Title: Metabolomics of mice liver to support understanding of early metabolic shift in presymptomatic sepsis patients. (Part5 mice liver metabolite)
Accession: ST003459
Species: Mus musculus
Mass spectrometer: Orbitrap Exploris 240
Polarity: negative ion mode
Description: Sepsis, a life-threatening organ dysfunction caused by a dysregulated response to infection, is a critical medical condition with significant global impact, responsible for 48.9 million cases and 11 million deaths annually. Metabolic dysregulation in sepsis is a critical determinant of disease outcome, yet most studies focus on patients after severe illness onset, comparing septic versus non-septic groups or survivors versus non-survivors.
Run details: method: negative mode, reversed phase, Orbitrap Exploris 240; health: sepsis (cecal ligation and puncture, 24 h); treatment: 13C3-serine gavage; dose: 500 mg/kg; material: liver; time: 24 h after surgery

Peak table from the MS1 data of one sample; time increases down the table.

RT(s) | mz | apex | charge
826 | 274.960 | 4.4e4 | -
826 | 260.917 | 4.1e4 | -
826 | 297.925 | 3.7e4 | -
827 | 191.932 | 4.9e4 | -
827 | 754.740 | 4.2e4 | -
827 | 426.829 | 3.9e4 | -
827 | 778.711 | 3.6e4 | -
828 | 266.896 | 4.5e4 | -
829 | 156.895 | 4.1e4 | -
829 | 669.749 | 3.5e4 | -
830 | 270.971 | 4.2e4 | -
830 | 463.890 | 4.0e4 | -
830 | 159.887 | 3.8e4 | -
831 | 168.836 | 4.3e4 | -
831 | 131.944 | 3.8e4 | -
831 | 327.831 | 4.0e4 | -
831 | 860.678 | 3.5e4 | -
833 | 624.708 | 3.6e4 | -
833 | 284.878 | 3.4e4 | -
833 | 324.846 | 4.3e4 | -
833 | 553.876 | 3.7e4 | -
834 | 312.836 | 1.4e5 | -
835 | 304.915 | 4.0e4 | -
835 | 201.867 | 2.3e5 | -
835 | 561.866 | 2.1e5 | -
835 | 219.951 | 2.1e5 | -
835 | 235.827 | 2.0e5 | -
835 | 199.851 | 1.8e5 | -
835 | 262.858 | 1.7e5 | -
835 | 241.914 | 1.7e5 | -
835 | 498.785 | 1.6e5 | -
835 | 307.893 | 1.6e5 | -
835 | 406.862 | 1.5e5 | -
835 | 469.781 | 1.5e5 | -
835 | 597.790 | 1.3e5 | -
835 | 418.846 | 9.6e4 | -
835 | 297.864 | 9.3e4 | -
835 | 114.949 | 7.9e4 | -
835 | 583.810 | 7.3e4 | -
835 | 142.929 | 6.9e4 | -
835 | 482.811 | 6.4e4 | -
835 | 178.961 | 6.4e4 | -
835 | 321.872 | 6.3e4 | -
835 | 202.929 | 5.6e4 | -
835 | 678.795 | 5.3e4 | -
835 | 147.935 | 5.1e4 | -
835 | 657.717 | 4.8e4 | -
835 | 104.929 | 4.7e4 | -
835 | 231.871 | 4.7e4 | -
835 | 665.778 | 4.7e4 | -
835 | 552.794 | 4.6e4 | -
835 | 236.879 | 4.1e4 | -
835 | 654.721 | 3.9e4 | -
835 | 519.778 | 3.6e4 | -
836 | 357.922 | 4.4e4 | -
836 | 186.934 | 3.8e4 | -
836 | 556.720 | 3.5e4 | -
836 | 455.786 | 3.4e4 | -
837 | 605.756 | 5.2e4 | -
837 | 292.883 | 4.4e4 | -
837 | 297.925 | 3.8e4 | -
837 | 190.923 | 3.5e4 | -
837 | 223.902 | 1.5e5 | -
837 | 106.944 | 1.1e5 | -
837 | 174.926 | 7.9e4 | -
837 | 124.891 | 6.1e4 | -
837 | 176.949 | 6.0e4 | -
837 | 486.786 | 5.3e4 | -
837 | 251.915 | 5.2e4 | -
837 | 199.899 | 5.2e4 | -
837 | 302.874 | 4.7e4 | -
837 | 271.874 | 4.4e4 | -
837 | 611.717 | 4.3e4 | -
837 | 136.906 | 4.3e4 | -
837 | 309.857 | 4.2e4 | -
837 | 216.870 | 4.0e4 | -
837 | 136.892 | 3.9e4 | -
837 | 673.706 | 3.8e4 | -
837 | 474.781 | 3.8e4 | -
837 | 173.876 | 3.8e4 | -
839 | 507.876 | 4.5e4 | -
839 | 228.897 | 3.6e4 | -
839 | 199.894 | 3.6e4 | -
839 | 349.903 | 4.9e4 | -
839 | 393.894 | 4.2e4 | -
839 | 166.994 | 3.6e4 | -
839 | 483.792 | 3.6e4 | -
840 | 209.923 | 1.2e5 | -
840 | 342.825 | 6.5e4 | -
840 | 244.884 | 5.4e4 | -
840 | 384.874 | 5.3e4 | -
840 | 365.884 | 4.9e4 | -
840 | 184.890 | 4.2e4 | -
840 | 191.937 | 3.7e4 | -
841 | 132.923 | 1.0e5 | -
841 | 339.807 | 4.9e4 | -
841 | 522.777 | 4.4e4 | -
841 | 369.878 | 4.3e4 | -
841 | 557.871 | 5.4e4 | -
841 | 306.924 | 5.4e4 | -
841 | 165.894 | 4.4e4 | -
841 | 790.696 | 3.9e4 | -
841 | 466.795 | 3.6e4 | -
842 | 468.817 | 4.2e4 | -
842 | 156.895 | 3.8e4 | -
843 | 793.691 | 5.3e4 | -
843 | 218.952 | 4.7e4 | -
843 | 426.104 | 4.3e4 | -
843 | 285.853 | 4.1e4 | -
843 | 550.799 | 5.3e4 | -
843 | 516.824 | 4.2e4 | -
843 | 290.890 | 4.2e4 | -
843 | 672.780 | 3.9e4 | -
844 | 452.923 | 3.7e4 | -
845 | 624.755 | 3.6e4 | -
847 | 518.831 | 3.7e4 | -
847 | 591.762 | 3.7e4 | -
848 | 619.767 | 4.4e4 | -
848 | 136.872 | 3.6e4 | -
849 | 130.984 | 4.0e4 | -
849 | 464.163 | 3.9e4 | -
849 | 246.908 | 3.5e4 | -
850 | 257.920 | 4.6e4 | -
850 | 667.706 | 4.1e4 | -
850 | 308.863 | 4.0e4 | -
850 | 478.777 | 5.3e4 | -
850 | 610.810 | 3.9e4 | -
850 | 750.721 | 3.5e4 | -
850 | 349.903 | 3.4e4 | -
852 | 233.890 | 4.3e4 | -
852 | 195.855 | 3.5e4 | -
852 | 327.906 | 3.4e4 | -
852 | 500.785 | 1.7e5 | -
852 | 660.710 | 5.1e4 | -
852 | 342.854 | 3.9e4 | -
852 | 367.877 | 3.9e4 | -
853 | 598.854 | 3.5e4 | -
854 | 200.859 | 2.2e5 | -
854 | 338.874 | 2.0e5 | -
854 | 597.790 | 8.8e4 | -
854 | 235.827 | 7.5e4 | -
854 | 142.929 | 5.8e4 | -
854 | 527.808 | 5.5e4 | -
854 | 199.851 | 4.5e4 | -
854 | 229.862 | 3.7e4 | -
855 | 594.838 | 3.8e4 | -
856 | 86.947 | 5.3e4 | -
856 | 312.836 | 4.2e4 | -
856 | 114.949 | 4.0e4 | -
856 | 135.895 | 3.8e4 | -
856 | 344.864 | 3.5e4 | -
856 | 224.909 | 4.2e4 | -
857 | 172.894 | 4.3e4 | -
857 | 218.868 | 3.8e4 | -
857 | 397.138 | 3.4e4 | -
858 | 178.961 | 4.1e4 | -
858 | 136.892 | 3.6e4 | -
858 | 168.836 | 4.3e4 | -
858 | 246.908 | 4.0e4 | -
858 | 209.919 | 4.0e4 | -
858 | 414.851 | 3.9e4 | -
858 | 384.874 | 3.6e4 | -
858 | 231.871 | 3.4e4 | -
859 | 210.867 | 4.1e4 | -
859 | 679.705 | 3.7e4 | -
860 | 463.891 | 4.7e4 | -
862 | 624.755 | 3.6e4 | -
862 | 747.692 | 3.5e4 | -
862 | 452.923 | 5.0e4 | -
862 | 501.155 | 4.4e4 | -
862 | 672.780 | 4.1e4 | -
863 | 624.706 | 3.9e4 | -
863 | 302.874 | 3.9e4 | -
864 | 456.132 | 7.7e4 | -
864 | 587.126 | 3.6e4 | -
864 | 141.936 | 3.5e4 | -
864 | 491.183 | 3.5e4 | -
864 | 487.170 | 7.4e4 | -
864 | 445.239 | 7.3e4 | -
864 | 446.103 | 6.2e4 | -
864 | 357.922 | 5.4e4 | -
864 | 461.216 | 5.1e4 | -
865 | 633.167 | 6.0e4 | -
865 | 440.155 | 5.7e4 | -
865 | 159.887 | 3.4e4 | -
866 | 383.190 | 1.4e5 | 1
866 | 402.164 | 1.4e5 | 1
866 | 454.135 | 1.4e5 | 1
866 | 136.892 | 5.1e4 | -
866 | 225.799 | 4.8e4 | -
866 | 297.925 | 4.5e4 | -
866 | 410.198 | 3.6e4 | -
866 | 464.164 | 2.1e5 | 1
866 | 131.944 | 4.0e4 | -
866 | 610.810 | 3.9e4 | -
866 | 136.872 | 3.7e4 | -
867 | 460.213 | 1.5e5 | -
867 | 444.106 | 6.0e4 | -
867 | 575.125 | 5.5e4 | -
867 | 426.829 | 4.3e4 | -
